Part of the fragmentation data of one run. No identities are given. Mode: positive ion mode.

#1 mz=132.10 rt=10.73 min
1. 55.9354:41
2. 56.0553:10
3. 56.9362:6
4. 62.9292:58
5. 71.9293:81
6. 72.9366:55
7. 73.9356:50
8. 89.9388:67
9. 90.9041:100
10. 90.9408:37
11. 113.9586:14

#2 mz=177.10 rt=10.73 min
1. 55.9346:6
2. 56.9644:6
3. 77.0341:13
4. 90.9079:14
5. 91.0538:78
6. 93.0374:22
7. 93.0461:22
8. 94.8982:70
9. 117.9369:73
10. 121.0273:62
11. 135.0760:9
12. 135.9259:100
13. 149.0168:27
14. 149.0257:87

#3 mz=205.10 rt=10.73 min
1. 65.0361:38
2. 87.0445:56
3. 91.0557:23
4. 121.0273:26
5. 121.0980:13
6. 149.0211:100
7. 188.0460:32

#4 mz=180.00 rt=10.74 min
1. 120.9482:100

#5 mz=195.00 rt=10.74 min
1. 55.0524:7
2. 77.0366:42
3. 89.0528:9
4. 95.0550:19
5. 107.0922:40
6. 121.0266:11
7. 121.0739:42
8. 163.0699:100
9. 167.0735:25

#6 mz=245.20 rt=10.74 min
1. 55.0508:52
2. 55.9325:79
3. 144.0625:84
4. 203.9207:100

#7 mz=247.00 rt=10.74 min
1. 55.0550:24
2. 125.0982:28
3. 131.0891:38
4. 171.1033:32
5. 201.0865:58
6. 229.1441:100
7. 229.1630:37

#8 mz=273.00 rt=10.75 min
1. 105.0664:25
2. 119.0844:27
3. 173.0688:22
4. 227.1178:37
5. 232.0590:100
6. 255.0961:39

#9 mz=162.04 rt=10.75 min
1. 70.0637:16
2. 73.0275:100
3. 116.0706:33

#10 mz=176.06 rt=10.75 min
1. 55.9320:100

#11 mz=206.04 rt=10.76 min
1. 73.0289:47
2. 116.0482:30
3. 133.9766:32
4. 146.1041:100

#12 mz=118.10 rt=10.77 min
1. 55.9331:28
2. 58.0646:92
3. 59.0736:37
4. 59.9301:9
5. 71.9296:48
6. 72.9367:100
7. 89.9399:26

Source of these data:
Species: Mus musculus
MS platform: ABI Sciex 5600 TripleTOF
Genotype: Ahr heterozygous (Ahr+/-)
Treatment: none (chow diet)
Material: serum
Run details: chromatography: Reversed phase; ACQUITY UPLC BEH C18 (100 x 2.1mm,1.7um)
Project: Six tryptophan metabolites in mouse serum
